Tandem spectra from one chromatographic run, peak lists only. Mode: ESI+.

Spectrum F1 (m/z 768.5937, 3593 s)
intense (over 30%):
709.6136, 627.6312
moderate (5 to 30%):
750.7181, 725.6057, 708.8672, 406.3885, 390.3194, 379.3656
faint (up to 5%):
407.3598, 183.9944

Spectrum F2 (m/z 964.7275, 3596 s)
intense (over 30%):
802.6471, 640.7300
moderate (5 to 30%):
782.6853, 622.7286
faint (up to 5%):
946.8597, 904.6044

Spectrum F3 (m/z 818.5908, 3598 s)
intense (over 30%):
184.0735
moderate (5 to 30%):
759.5297, 677.5476, 635.5386, 633.5825, 613.5550, 387.2900, 371.2265, 371.1758, 186.0779, 185.0772, 164.0086, 146.9821
faint (up to 5%):
655.5669, 432.3242, 307.2992, 120.9663

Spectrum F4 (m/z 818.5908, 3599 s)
intense (over 30%):
759.6696, 633.7187
moderate (5 to 30%):
800.7473, 775.6139, 677.6807, 432.3829, 387.3391
faint (up to 5%):
695.6349, 619.7552, 184.0264

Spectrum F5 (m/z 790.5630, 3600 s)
intense (over 30%):
605.5957, 183.9722
moderate (5 to 30%):
184.9658
faint (up to 5%):
747.6596

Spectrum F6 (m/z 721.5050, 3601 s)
intense (over 30%):
184.0735
moderate (5 to 30%):
371.0479, 186.0777, 185.0773
faint (up to 5%):
372.0503

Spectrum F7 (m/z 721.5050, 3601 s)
intense (over 30%):
371.0373, 183.9566
moderate (5 to 30%):
705.5414, 704.6515, 372.0223, 364.2238, 184.9715
faint (up to 5%):
703.7275, 663.5686, 598.6121, 186.0266

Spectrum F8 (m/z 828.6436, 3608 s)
intense (over 30%):
183.9922
moderate (5 to 30%):
785.6296, 768.5677, 666.7645, 629.6696
faint (up to 5%):
769.7343, 687.6014, 643.7099

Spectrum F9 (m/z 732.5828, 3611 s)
intense (over 30%):
369.3275, 368.3250, 367.3217, 184.0737
moderate (5 to 30%):
366.2678, 365.2655, 364.2622, 341.2964, 340.2937, 339.2903
faint (up to 5%):
393.2969

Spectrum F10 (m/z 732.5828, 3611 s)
intense (over 30%):
714.6158, 368.3106, 366.2623, 365.2752, 364.2728
moderate (5 to 30%):
713.6656, 394.2922, 393.2890, 392.2919, 369.3142, 367.3088, 340.2913, 183.9945
faint (up to 5%):
591.6245, 419.3294, 341.3057, 339.2830, 267.3218, 266.2361

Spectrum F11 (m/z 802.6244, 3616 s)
intense (over 30%):
759.5951, 183.9986
moderate (5 to 30%):
679.6537, 661.6335, 414.3237
faint (up to 5%):
509.3195, 491.3262

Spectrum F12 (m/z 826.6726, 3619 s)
intense (over 30%):
184.0737
moderate (5 to 30%):
783.5308, 685.5541, 186.0780, 185.0773, 164.0087
faint (up to 5%):
487.2228, 222.0145, 120.9664

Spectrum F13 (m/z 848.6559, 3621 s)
intense (over 30%):
848.6599, 184.0737
faint (up to 5%):
185.0773, 125.0001

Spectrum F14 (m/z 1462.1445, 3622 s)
intense (over 30%):
981.9778, 732.8883, 731.7750, 730.6589, 393.4304
moderate (5 to 30%):
1444.1240, 1425.9751, 1402.2240, 1401.3114, 1373.9592, 1348.3168, 1223.0596, 1198.4697, 1007.7039, 983.2109, 786.5728, 714.7026, 591.7933, 589.7710, 392.3989, 369.7654, 295.3216

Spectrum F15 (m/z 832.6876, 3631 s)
intense (over 30%):
814.6196, 633.6644, 448.3525, 447.3730, 446.3286, 183.9811
moderate (5 to 30%):
774.6938, 773.5480, 772.5272, 691.5969, 647.7479, 387.2644, 386.2349, 385.2886
faint (up to 5%):
649.7269, 418.2906, 349.4240, 185.0427

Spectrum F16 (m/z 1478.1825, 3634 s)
intense (over 30%):
1419.3154, 1417.2245, 1334.1740, 1026.1296, 957.5472, 912.6372, 797.8844, 790.8706, 775.6366, 774.6675, 749.8087, 748.8730, 747.9218, 735.6571, 732.5392, 705.8898, 696.4503, 406.2797
moderate (5 to 30%):
1461.4701, 1136.8998, 667.8918, 450.5395

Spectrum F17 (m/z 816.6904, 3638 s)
intense (over 30%):
184.0735
moderate (5 to 30%):
186.0780, 185.0772
faint (up to 5%):
124.9998

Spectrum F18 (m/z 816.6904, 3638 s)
intense (over 30%):
798.7670, 184.9805, 183.9777
moderate (5 to 30%):
807.3832, 773.6166, 757.6230, 185.9732
faint (up to 5%):
799.8541, 492.2017

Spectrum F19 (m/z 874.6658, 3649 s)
intense (over 30%):
814.6154, 184.0208
moderate (5 to 30%):
856.8831, 815.7015, 733.7544, 689.7674, 590.2795, 492.5083, 311.3224
faint (up to 5%):
856.0665, 687.9244, 564.6378, 493.4857, 309.3430

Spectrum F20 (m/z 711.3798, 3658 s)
intense (over 30%):
694.1761, 591.6589, 587.6191, 565.6284, 337.3231
moderate (5 to 30%):
692.8176, 613.6235, 612.6093, 590.5883, 586.6597, 340.0171, 319.3417
faint (up to 5%):
564.7411, 442.2572

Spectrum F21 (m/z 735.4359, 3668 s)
intense (over 30%):
379.4207, 361.3831, 184.0068
moderate (5 to 30%):
718.4841, 717.8265, 637.6589, 615.7236, 611.6332, 594.6864, 593.6753, 592.7364, 589.7064, 322.0306
faint (up to 5%):
716.5423, 495.3264, 378.4344, 185.0252

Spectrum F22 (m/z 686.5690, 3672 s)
intense (over 30%):
431.0876, 430.0901, 429.0894, 361.0267, 360.0300, 359.0294, 357.0685, 356.0712, 355.0708, 343.0164, 342.0191, 341.3057, 341.0185, 225.0436, 221.0849, 149.0452
moderate (5 to 30%):
402.9834, 385.2743, 281.0519, 239.0956, 223.0802, 222.0855

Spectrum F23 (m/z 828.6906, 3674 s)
intense (over 30%):
785.5468, 687.5696, 184.0736, 164.0086
moderate (5 to 30%):
705.5799, 665.5873, 648.6309, 489.2384, 463.2227, 335.3313, 185.0772, 145.9982, 120.9663
faint (up to 5%):
473.3011, 176.9928, 121.1014, 95.0854

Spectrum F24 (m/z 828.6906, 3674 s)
intense (over 30%):
785.6766, 666.7841
moderate (5 to 30%):
705.7283, 687.7001, 442.4117, 184.0309
faint (up to 5%):
810.8151, 629.6714, 507.3502

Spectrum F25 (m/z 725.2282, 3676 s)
intense (over 30%):
681.5286, 666.5078, 365.2522, 364.2778, 361.2668
moderate (5 to 30%):
707.6866, 706.5786, 682.5881, 627.5886, 605.6409, 601.5551, 600.5560, 579.7108, 362.3391
faint (up to 5%):
708.6089, 667.4006, 583.6403, 578.5701, 561.6255, 441.2852, 386.2434, 266.2239

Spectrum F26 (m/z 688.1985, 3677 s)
intense (over 30%):
363.0247, 362.0270, 361.0269, 360.0296, 359.0305, 357.0684, 345.0151, 344.0167, 343.0161, 342.0187, 341.0177, 287.0075, 285.0105, 227.0399, 225.0435, 223.0808, 221.0847, 151.0418, 149.0452
moderate (5 to 30%):
286.0102, 226.0435, 222.0847

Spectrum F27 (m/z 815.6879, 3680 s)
intense (over 30%):
184.0048
moderate (5 to 30%):
797.7914, 756.6243, 630.6321, 186.0184, 185.0037
faint (up to 5%):
755.8073, 717.7147

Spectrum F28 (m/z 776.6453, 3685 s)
intense (over 30%):
184.0242
moderate (5 to 30%):
652.7360, 185.0251

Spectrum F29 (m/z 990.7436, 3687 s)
intense (over 30%):
972.8634, 648.6530
moderate (5 to 30%):
973.9252, 955.9462, 945.6115, 930.7250, 908.6738, 828.8326, 810.8965, 808.8361, 798.6232, 796.7247, 782.5630, 630.7316, 406.3811
faint (up to 5%):
931.6451, 917.2250, 914.9554, 846.5621, 827.7272, 483.6848, 407.3181

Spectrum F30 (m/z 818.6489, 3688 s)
intense (over 30%):
183.9982
moderate (5 to 30%):
775.5983, 759.6241, 185.9455, 184.9617
faint (up to 5%):
800.6721, 534.3683, 506.4260

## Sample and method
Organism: Homo sapiens
MS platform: LTQ Orbitrap Velos
Treatment: MERS-CoV delta4b mutant infection
Time: 0 hours
Method: lipidomics, positive mode
Material: Calu-3 2B4 cells
Project: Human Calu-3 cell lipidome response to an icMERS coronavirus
